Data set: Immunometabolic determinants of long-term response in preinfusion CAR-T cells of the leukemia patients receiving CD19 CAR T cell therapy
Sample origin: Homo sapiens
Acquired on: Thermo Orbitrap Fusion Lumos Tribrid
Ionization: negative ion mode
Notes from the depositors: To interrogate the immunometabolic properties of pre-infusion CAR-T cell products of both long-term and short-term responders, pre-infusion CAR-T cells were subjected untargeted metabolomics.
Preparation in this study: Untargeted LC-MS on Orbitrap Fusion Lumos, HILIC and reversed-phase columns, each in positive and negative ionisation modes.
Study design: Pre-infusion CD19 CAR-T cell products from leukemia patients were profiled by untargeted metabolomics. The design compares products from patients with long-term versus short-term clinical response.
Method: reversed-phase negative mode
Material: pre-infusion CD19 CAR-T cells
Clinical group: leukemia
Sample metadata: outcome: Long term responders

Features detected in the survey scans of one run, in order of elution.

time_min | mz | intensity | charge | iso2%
8.92 | 595.0414 | 7.4e4 | - | -
8.92 | 649.0330 | 7.1e4 | - | -
8.92 | 465.0556 | 6.0e4 | - | -
8.92 | 161.0459 | 5.9e4 | - | -
8.93 | 679.0588 | 7.8e4 | - | -
8.95 | 202.1153 | 2.1e5 | - | -
8.95 | 629.0620 | 7.6e4 | - | -
8.95 | 625.0117 | 7.1e4 | - | -
8.95 | 248.9970 | 6.9e4 | - | -
8.95 | 270.9816 | 5.9e4 | - | -
8.95 | 465.0365 | 5.2e4 | - | -
8.97 | 202.0517 | 3.4e5 | - | -
8.97 | 559.0414 | 8.7e4 | - | -
8.97 | 637.0107 | 8.1e4 | - | -
8.97 | 495.0462 | 7.0e4 | - | -
8.97 | 715.0409 | 6.6e4 | - | -
8.97 | 460.9870 | 6.3e4 | - | -
8.97 | 366.9838 | 5.2e4 | - | -
8.98 | 827.5664 | 2.6e5 | - | -
8.98 | 766.5409 | 1.3e5 | - | -
8.98 | 693.0381 | 1.1e5 | - | -
8.98 | 313.2395 | 9.0e4 | - | -
8.98 | 806.5842 | 8.4e4 | - | -
8.98 | 254.9875 | 8.2e4 | - | -
8.98 | 744.5541 | 8.0e4 | - | -
8.98 | 575.0347 | 6.8e4 | - | -
8.98 | 603.0090 | 6.3e4 | - | -
8.98 | 850.5616 | 6.2e4 | - | -
8.98 | 194.9250 | 5.9e4 | - | -
8.98 | 378.9843 | 5.7e4 | - | -
8.98 | 521.0442 | 5.3e4 | - | -
8.99 | 290.9881 | 8.9e4 | - | -
8.99 | 639.0293 | 8.3e4 | - | -
8.99 | 589.0118 | 7.0e4 | - | -
8.99 | 515.0336 | 4.8e4 | - | -
9.00 | 201.9074 | 8.7e4 | - | -
9.00 | 615.0087 | 7.4e4 | - | -
9.00 | 683.0339 | 7.0e4 | - | -
9.00 | 126.9052 | 6.0e4 | - | -
9.01 | 201.9993 | 2.2e5 | - | -
9.01 | 808.3133 | 1.9e5 | - | -
9.01 | 202.0338 | 1.5e5 | - | -
9.01 | 579.0654 | 5.5e4 | - | -
9.02 | 201.0732 | 1.0e5 | - | -
9.03 | 282.9819 | 6.6e4 | - | -
9.03 | 161.0459 | 4.9e4 | - | -
9.03 | 417.0366 | 6.4e4 | - | -
9.03 | 631.0432 | 6.4e4 | - | -
9.03 | 129.0196 | 5.9e4 | - | -
9.03 | 486.9841 | 5.5e4 | - | -
9.03 | 187.0984 | 5.1e4 | - | -
9.03 | 428.9816 | 4.7e4 | - | -
9.06 | 178.2928 | 8.7e4 | - | -
9.06 | 236.9964 | 6.7e4 | - | -
9.06 | 697.0492 | 5.9e4 | - | -
9.07 | 605.0250 | 6.0e4 | - | -
9.07 | 127.0152 | 5.2e4 | - | -
9.08 | 122.0251 | 4.6e4 | - | -
9.09 | 806.5847 | 6.1e4 | - | -
9.09 | 679.0227 | 5.2e4 | - | -
9.10 | 202.1255 | 8.5e4 | - | -
9.10 | 744.5526 | 7.4e4 | - | -
9.10 | 679.0597 | 6.7e4 | - | -
9.11 | 201.6868 | 3.1e5 | - | -
9.11 | 253.0105 | 5.3e4 | - | -
9.11 | 508.9868 | 4.6e4 | - | -
9.13 | 593.0256 | 5.8e4 | - | -
9.14 | 617.0255 | 5.5e4 | - | -
9.15 | 202.0741 | 4.9e4 | - | -
9.16 | 202.1183 | 1.4e5 | - | -
9.16 | 389.0235 | 5.7e4 | - | -
9.16 | 589.0119 | 5.3e4 | - | -
9.17 | 202.1088 | 2.5e5 | - | -
9.17 | 178.2909 | 2.4e5 | - | -
9.17 | 808.3132 | 1.8e5 | - | -
9.17 | 202.1152 | 1.2e5 | - | -
9.17 | 725.0451 | 1.0e5 | - | -
9.17 | 793.5374 | 9.1e4 | - | -
9.17 | 675.0486 | 7.6e4 | - | -
9.17 | 874.4930 | 7.5e4 | - | -
9.17 | 579.0083 | 6.6e4 | - | -
9.17 | 549.0384 | 6.4e4 | - | -
9.17 | 528.9932 | 6.4e4 | - | -
9.17 | 631.0220 | 6.3e4 | - | -
9.17 | 697.0488 | 6.3e4 | - | -
9.17 | 667.0245 | 6.1e4 | - | -
9.17 | 518.9898 | 5.9e4 | - | -
9.17 | 671.0363 | 5.8e4 | - | -
9.17 | 356.9803 | 5.6e4 | - | -
9.17 | 449.0433 | 5.6e4 | - | -
9.17 | 581.0450 | 5.5e4 | - | -
9.17 | 559.0415 | 5.5e4 | - | -
9.17 | 593.0052 | 4.9e4 | - | -
9.18 | 178.2936 | 1.7e5 | - | -
9.18 | 850.5618 | 6.1e4 | - | -
9.18 | 637.0113 | 6.1e4 | - | -
9.19 | 808.2862 | 1.2e5 | - | -
9.19 | 489.0374 | 6.8e4 | - | -
9.19 | 711.0284 | 6.5e4 | - | -
9.19 | 493.0502 | 5.4e4 | - | -
9.19 | 559.0022 | 5.4e4 | - | -
9.19 | 531.0475 | 5.0e4 | - | -
9.20 | 202.0404 | 1.9e5 | - | -
9.20 | 201.0732 | 1.0e5 | - | -
9.20 | 494.9903 | 5.0e4 | - | -
9.21 | 649.0118 | 6.1e4 | - | -
9.21 | 536.9990 | 4.5e4 | - | -
9.24 | 299.2597 | 7.2e4 | - | -
9.24 | 729.0549 | 5.5e4 | - | -
9.24 | 575.0547 | 5.4e4 | - | -
9.25 | 792.5339 | 1.8e5 | - | -
9.25 | 767.5447 | 6.6e4 | - | -
9.25 | 609.0183 | 6.5e4 | - | -
9.25 | 715.0408 | 6.0e4 | - | -
9.25 | 615.0083 | 5.6e4 | - | -
9.25 | 409.0303 | 5.6e4 | - | -
9.25 | 635.0153 | 5.0e4 | - | -
9.25 | 146.9390 | 4.8e4 | - | -
9.25 | 613.0112 | 4.8e4 | - | -
9.27 | 233.1547 | 5.8e4 | - | -
9.28 | 806.5837 | 5.2e4 | - | -
9.28 | 625.0508 | 4.7e4 | - | -
9.29 | 111.0202 | 4.6e4 | - | -
9.31 | 495.0464 | 4.8e4 | - | -
9.31 | 261.0162 | 4.5e4 | - | -
9.33 | 202.1056 | 1.6e5 | - | -
9.33 | 808.3133 | 1.5e5 | - | -
9.34 | 194.9070 | 9.4e4 | - | -
9.34 | 202.1186 | 7.7e4 | - | -
9.34 | 230.9894 | 5.4e4 | - | -
9.34 | 572.9992 | 5.2e4 | - | -
9.34 | 605.0053 | 5.0e4 | - | -
9.34 | 433.0296 | 5.0e4 | - | -
9.35 | 264.1610 | 2.4e5 | - | -
9.35 | 363.0264 | 4.7e4 | - | -
9.36 | 342.9829 | 9.4e4 | - | -
9.39 | 243.0070 | 4.8e4 | - | -
9.42 | 201.9987 | 1.1e5 | - | -
9.42 | 665.0427 | 5.8e4 | - | -
9.43 | 202.0286 | 8.4e4 | - | -
9.43 | 202.1250 | 7.5e4 | - | -
9.43 | 255.0267 | 5.1e4 | - | -
9.44 | 545.0437 | 4.5e4 | - | -
9.45 | 518.9902 | 5.2e4 | - | -
9.46 | 647.0527 | 5.2e4 | - | -
9.46 | 436.2843 | 5.1e4 | - | -
9.50 | 202.1223 | 6.2e4 | - | -
9.50 | 711.0280 | 5.3e4 | - | -
9.51 | 505.0317 | 4.7e4 | - | -
9.54 | 201.6860 | 3.0e5 | - | -
9.54 | 202.0486 | 2.0e5 | - | -
9.54 | 202.1129 | 1.7e5 | - | -
9.54 | 201.9074 | 1.0e5 | - | -
9.57 | 201.3521 | 2.2e5 | - | -
9.57 | 202.8094 | 2.1e5 | - | -
9.57 | 216.8540 | 1.2e5 | - | -
9.57 | 202.1215 | 1.1e5 | - | -
9.57 | 132.9918 | 9.0e4 | - | -
9.57 | 450.9842 | 5.2e4 | - | -
9.57 | 597.0563 | 5.0e4 | - | -
9.58 | 201.6828 | 2.7e5 | - | -
9.58 | 202.4719 | 2.2e5 | - | -
9.58 | 827.5663 | 2.1e5 | - | -
9.58 | 743.5448 | 1.6e5 | - | -
9.58 | 607.0225 | 7.5e4 | - | -
9.58 | 874.4925 | 7.0e4 | - | -
9.58 | 693.0370 | 6.9e4 | - | -
9.58 | 571.0221 | 6.4e4 | - | -
9.58 | 806.5839 | 6.1e4 | - | -
9.58 | 647.0527 | 5.3e4 | - | -
9.58 | 496.9877 | 5.1e4 | - | -
9.58 | 743.0350 | 5.1e4 | - | -
9.58 | 320.9795 | 4.9e4 | - | -
9.58 | 579.0085 | 4.8e4 | - | -
9.58 | 581.0451 | 4.8e4 | - | -
9.59 | 792.5340 | 1.5e5 | 1 | -
9.59 | 750.5451 | 6.0e4 | - | -
9.59 | 409.0300 | 5.0e4 | - | -
9.60 | 202.1056 | 2.6e5 | - | -
9.60 | 118.9271 | 1.6e5 | - | -
9.60 | 808.2863 | 1.2e5 | - | -
9.60 | 202.0743 | 4.6e4 | - | -
9.62 | 201.9993 | 1.8e5 | - | -
9.62 | 202.1187 | 1.0e5 | - | -
9.62 | 715.0405 | 6.8e4 | - | -
9.62 | 201.0732 | 6.6e4 | - | -
9.62 | 263.0128 | 5.2e4 | - | -
9.62 | 261.0162 | 4.8e4 | - | -
9.63 | 243.0070 | 5.3e4 | - | -
9.63 | 573.0380 | 4.6e4 | - | -
9.64 | 166.9939 | 1.2e5 | - | -
9.64 | 113.9892 | 6.8e4 | - | -
9.64 | 693.0372 | 6.4e4 | - | -
9.64 | 477.0373 | 4.6e4 | - | -
9.66 | 392.9810 | 5.5e4 | - | -
9.66 | 505.0315 | 5.2e4 | - | -
9.66 | 597.0558 | 5.1e4 | - | -
9.66 | 560.9997 | 5.1e4 | - | -
9.66 | 545.0442 | 5.0e4 | - | -
9.66 | 639.0300 | 4.9e4 | - | -
